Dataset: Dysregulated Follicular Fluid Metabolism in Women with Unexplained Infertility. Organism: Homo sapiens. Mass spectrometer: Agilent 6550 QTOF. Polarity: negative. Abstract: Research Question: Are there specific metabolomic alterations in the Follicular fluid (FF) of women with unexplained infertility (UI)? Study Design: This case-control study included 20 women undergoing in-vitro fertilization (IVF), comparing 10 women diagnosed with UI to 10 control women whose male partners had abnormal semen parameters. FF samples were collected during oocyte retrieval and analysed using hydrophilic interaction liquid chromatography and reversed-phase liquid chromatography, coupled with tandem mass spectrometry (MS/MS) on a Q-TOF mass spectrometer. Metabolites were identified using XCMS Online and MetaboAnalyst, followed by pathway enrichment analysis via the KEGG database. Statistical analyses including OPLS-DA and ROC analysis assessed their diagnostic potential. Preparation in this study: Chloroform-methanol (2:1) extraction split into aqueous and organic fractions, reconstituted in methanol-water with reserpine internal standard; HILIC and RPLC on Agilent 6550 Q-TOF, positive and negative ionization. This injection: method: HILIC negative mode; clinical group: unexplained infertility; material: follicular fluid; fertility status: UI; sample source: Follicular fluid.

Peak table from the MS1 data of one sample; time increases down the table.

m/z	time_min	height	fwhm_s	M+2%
349.0021	13.66	9.2e2	18	-
229.0104	13.66	9.2e2	16	-
283.2619	13.66	6.5e2	20	-
154.8679	13.66	5.8e2	40	-
447.3471	13.66	4.9e2	13	-
425.0137	13.66	4.3e2	15	-
112.0399	13.66	4.3e2	23	-
539.4313	13.69	1.2e3	15	-
223.0390	13.69	1.1e3	20	-
435.0799	13.69	1.1e3	17	-
183.0059	13.69	1.0e3	17	-
383.0042	13.69	9.3e2	30	-
278.9984	13.69	8.9e2	24	-
167.8346	13.69	8.2e2	23	-
310.9915	13.69	8.2e2	20	-
176.0401	13.69	7.8e2	20	-
437.0106	13.69	6.8e2	25	-
508.3431	13.69	6.3e2	23	-
251.0374	13.69	6.2e2	16	-
407.0046	13.69	5.9e2	21	-
235.0977	13.69	5.0e2	29	-
461.0105	13.69	5.0e2	18	-
422.9938	13.69	4.8e2	20	-
330.9959	13.75	1.2e3	16	-
153.0556	13.75	1.1e3	14	-
292.1192	13.75	1.1e3	11	-
212.9707	13.75	1.0e3	17	-
342.9998	13.75	1.0e3	50	-
132.8996	13.75	9.8e2	29	-
240.0957	13.75	9.8e2	13	-
411.0067	13.75	9.7e2	33	-
271.2270	13.75	9.7e2	23	-
166.8339	13.75	9.5e2	16	-
413.0087	13.75	9.4e2	15	-
145.0130	13.75	9.3e2	40	-
360.9999	13.75	9.0e2	26	-
385.0004	13.75	8.9e2	20	-
202.9922	13.75	8.9e2	17	-
505.2674	13.75	8.4e2	11	-
643.2429	13.75	8.3e2	25	-
